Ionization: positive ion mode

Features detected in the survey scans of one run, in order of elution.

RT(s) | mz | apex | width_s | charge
822 | 145.957 | 1.9e1 | 7 | -
822 | 108.966 | 6.1e0 | 2 | -
823 | 300.982 | 1.6e1 | 8 | -
823 | 271.589 | 7.4e0 | 5 | -
823 | 165.988 | 1.5e1 | 7 | -
823 | 114.014 | 7.6e0 | 6 | -
824 | 538.199 | 1.1e1 | 5 | -
824 | 117.956 | 1.1e1 | 5 | -
824 | 491.286 | 1.0e1 | 4 | -
824 | 102.098 | 5.1e0 | 4 | -
825 | 186.985 | 3.5e1 | 5 | -
825 | 506.261 | 2.1e1 | 4 | -
825 | 966.554 | 1.6e1 | 5 | -
825 | 101.013 | 9.7e0 | 5 | -
825 | 128.952 | 8.1e0 | 4 | -
825 | 201.017 | 8.1e0 | 3 | -
825 | 161.979 | 6.1e0 | 5 | -
826 | 269.093 | 7.1e0 | 6 | -
826 | 552.565 | 7.1e0 | 5 | -
827 | 290.611 | 3.1e1 | 11 | -
827 | 241.893 | 2.3e1 | 4 | -
828 | 466.269 | 4.6e1 | 14 | -
828 | 965.545 | 2.9e1 | 9 | -
828 | 536.194 | 1.8e1 | 4 | -
828 | 302.980 | 4.2e1 | 8 | -
828 | 271.102 | 3.0e1 | 5 | -
828 | 100.016 | 1.8e1 | 11 | -
828 | 102.090 | 7.1e0 | 3 | -
829 | 536.183 | 2.2e1 | 7 | -
829 | 241.884 | 2.0e1 | 4 | -
829 | 579.183 | 9.1e0 | 3 | -
829 | 608.627 | 9.1e0 | 5 | -
829 | 537.198 | 3.4e1 | 21 | -
829 | 108.967 | 6.1e0 | 6 | -
830 | 270.603 | 1.8e1 | 8 | -
830 | 541.194 | 4.0e1 | 17 | -
830 | 112.520 | 2.6e1 | 3 | -
831 | 158.969 | 1.7e1 | 3 | -
831 | 511.237 | 1.6e1 | 5 | -
831 | 422.381 | 8.1e0 | 8 | -
831 | 113.967 | 2.1e1 | 5 | -
831 | 142.993 | 1.6e1 | 5 | -
831 | 144.990 | 1.4e1 | 4 | -
831 | 101.511 | 1.2e1 | 4 | -
831 | 539.690 | 8.1e0 | 5 | -
831 | 100.962 | 8.1e0 | 5 | -
831 | 711.201 | 6.5e0 | 3 | -
832 | 271.097 | 2.7e1 | 8 | -
832 | 702.539 | 1.4e1 | 4 | -
832 | 138.980 | 1.2e1 | 6 | -
832 | 117.964 | 1.2e1 | 3 | -
832 | 394.352 | 8.1e0 | 5 | -
832 | 128.952 | 8.0e0 | 4 | -
833 | 408.371 | 1.2e1 | 7 | -
833 | 291.605 | 1.1e1 | 6 | -
834 | 241.889 | 2.2e1 | 3 | -
834 | 186.983 | 3.0e1 | 8 | -
834 | 286.913 | 9.1e0 | 3 | -
835 | 182.963 | 3.3e1 | 7 | -
835 | 540.203 | 1.9e1 | 5 | -
836 | 182.188 | 6.1e0 | 7 | -
836 | 541.190 | 2.2e1 | 4 | 1
836 | 154.976 | 1.6e1 | 3 | -
837 | 313.912 | 1.5e1 | 4 | -
837 | 102.091 | 1.0e1 | 2 | -
837 | 112.518 | 3.5e1 | 21 | -
838 | 165.999 | 1.1e1 | 4 | -
838 | 138.981 | 9.1e0 | 3 | -
838 | 243.888 | 4.1e1 | 14 | -
838 | 114.014 | 9.1e0 | 6 | -
838 | 128.955 | 9.1e0 | 7 | -
839 | 110.021 | 1.8e1 | 4 | -
839 | 113.967 | 1.8e1 | 4 | -
839 | 137.973 | 1.1e1 | 3 | -
839 | 144.987 | 1.6e1 | 4 | -
839 | 137.965 | 1.1e1 | 5 | -
840 | 145.959 | 2.5e1 | 17 | -
840 | 244.884 | 1.1e1 | 3 | -
840 | 466.256 | 6.8e0 | 4 | -
841 | 101.073 | 2.1e1 | 13 | -
841 | 225.000 | 6.1e0 | 4 | -
841 | 115.966 | 2.8e1 | 10 | -
842 | 223.992 | 2.3e1 | 3 | -
842 | 256.919 | 1.9e1 | 4 | -
842 | 662.651 | 8.1e0 | 4 | -
843 | 161.985 | 5.1e0 | 6 | -
843 | 101.012 | 1.3e1 | 6 | -
843 | 839.561 | 1.0e1 | 4 | -
843 | 795.561 | 8.1e0 | 5 | -
844 | 243.889 | 4.4e1 | 5 | -
844 | 115.970 | 2.8e1 | 4 | -
844 | 223.990 | 2.8e1 | 3 | -
844 | 113.964 | 1.9e1 | 4 | -
844 | 774.599 | 8.1e0 | 4 | -
845 | 142.992 | 1.7e1 | 4 | -
845 | 337.284 | 1.4e1 | 3 | -
845 | 102.092 | 9.7e0 | 4 | -
845 | 614.481 | 1.4e1 | 4 | -
845 | 100.959 | 1.2e1 | 5 | -
845 | 112.955 | 7.1e0 | 3 | -
846 | 102.097 | 7.1e0 | 5 | -
846 | 110.019 | 2.6e1 | 11 | -
846 | 352.317 | 8.1e0 | 6 | -
847 | 165.994 | 1.8e1 | 4 | -
847 | 352.332 | 1.3e1 | 5 | -
847 | 730.558 | 6.1e0 | 3 | -
847 | 223.994 | 2.6e1 | 7 | -
848 | 256.925 | 1.5e1 | 4 | -
848 | 156.993 | 1.1e1 | 10 | -
848 | 102.134 | 1.1e1 | 4 | -
849 | 115.968 | 3.1e1 | 30 | -
849 | 141.961 | 2.9e1 | 4 | -
849 | 760.581 | 5.1e0 | 7 | -
850 | 141.986 | 4.0e1 | 5 | -
850 | 140.996 | 3.7e1 | 3 | -
850 | 284.920 | 2.0e1 | 4 | -
850 | 125.969 | 9.9e0 | 3 | -
850 | 452.424 | 9.1e0 | 4 | -
850 | 526.438 | 9.1e0 | 5 | -
850 | 279.236 | 3.1e1 | 7 | -
850 | 146.989 | 7.1e0 | 4 | -
851 | 618.609 | 1.1e1 | 6 | -
851 | 102.129 | 6.1e0 | 3 | -
851 | 113.017 | 3.7e1 | 43 | -
851 | 182.971 | 3.3e1 | 4 | -
852 | 566.554 | 1.0e1 | 5 | -
852 | 141.000 | 3.8e1 | 4 | -
852 | 670.613 | 7.1e0 | 5 | -
853 | 145.961 | 2.7e1 | 8 | -
853 | 161.969 | 9.1e0 | 6 | -
853 | 464.424 | 8.1e0 | 5 | -
853 | 142.991 | 2.0e1 | 9 | -
853 | 592.592 | 1.2e1 | 5 | -
853 | 506.500 | 9.1e0 | 6 | -
853 | 606.633 | 7.1e0 | 4 | -
853 | 128.957 | 6.1e0 | 5 | -
854 | 140.996 | 3.8e1 | 4 | -
854 | 452.429 | 9.1e0 | 5 | -
854 | 114.074 | 7.1e0 | 9 | -
854 | 110.020 | 2.0e1 | 26 | -
855 | 182.964 | 3.6e1 | 3 | -
855 | 482.423 | 1.0e1 | 5 | -
855 | 284.915 | 2.7e1 | 4 | -
855 | 245.883 | 2.5e1 | 6 | -
855 | 223.990 | 2.5e1 | 4 | -
855 | 101.509 | 1.6e1 | 3 | -
855 | 552.555 | 1.1e1 | 5 | -
855 | 566.572 | 9.9e0 | 5 | -
855 | 562.543 | 8.8e0 | 8 | -
855 | 492.449 | 7.6e0 | 6 | -
855 | 540.549 | 7.1e0 | 5 | -
856 | 156.997 | 1.0e1 | 5 | -
856 | 101.071 | 2.1e1 | 6 | -
856 | 244.897 | 1.4e1 | 5 | -
856 | 101.007 | 1.1e1 | 5 | -
857 | 114.015 | 1.5e1 | 7 | -
857 | 313.912 | 1.0e1 | 7 | -
858 | 101.968 | 9.3e0 | 3 | -
858 | 165.995 | 1.1e1 | 5 | -
859 | 564.548 | 1.7e1 | 3 | -
859 | 138.983 | 1.5e1 | 5 | -
859 | 241.890 | 2.3e1 | 5 | -
859 | 623.634 | 7.3e0 | 5 | -
860 | 117.962 | 1.7e1 | 9 | -
860 | 101.972 | 6.7e0 | 5 | -
860 | 676.663 | 9.8e0 | 3 | -
860 | 480.476 | 7.1e0 | 4 | -
861 | 182.970 | 3.7e1 | 6 | -
861 | 101.074 | 2.4e1 | 9 | -
862 | 452.406 | 1.2e1 | 6 | -
862 | 288.909 | 5.1e0 | 5 | -
862 | 145.956 | 3.0e1 | 7 | -
862 | 144.987 | 1.4e1 | 4 | -
862 | 554.583 | 9.1e0 | 8 | -
862 | 114.077 | 6.1e0 | 3 | -
863 | 443.328 | 1.6e1 | 4 | -
863 | 165.987 | 1.1e1 | 5 | -
863 | 291.900 | 6.1e0 | 4 | -
863 | 453.787 | 5.6e0 | 3 | -
863 | 422.376 | 1.8e1 | 4 | -
863 | 138.980 | 1.4e1 | 6 | -
864 | 182.965 | 4.0e1 | 6 | -
864 | 480.450 | 9.1e0 | 3 | -
864 | 113.018 | 3.3e1 | 13 | -
864 | 223.995 | 2.4e1 | 4 | -
864 | 580.581 | 1.2e1 | 5 | -
864 | 454.447 | 9.1e0 | 4 | -
865 | 102.132 | 1.4e1 | 5 | -
865 | 137.967 | 1.3e1 | 3 | -
865 | 630.601 | 8.1e0 | 4 | -
865 | 605.607 | 7.1e0 | 7 | -
865 | 147.952 | 6.1e0 | 5 | -
865 | 417.235 | 5.1e0 | 2 | -
866 | 102.093 | 1.1e1 | 8 | -
866 | 114.013 | 9.1e0 | 5 | -
866 | 286.913 | 1.4e1 | 6 | -
866 | 658.636 | 7.1e0 | 7 | -
867 | 635.648 | 1.0e1 | 5 | -
867 | 146.983 | 7.1e0 | 3 | -
867 | 649.659 | 6.1e0 | 3 | -
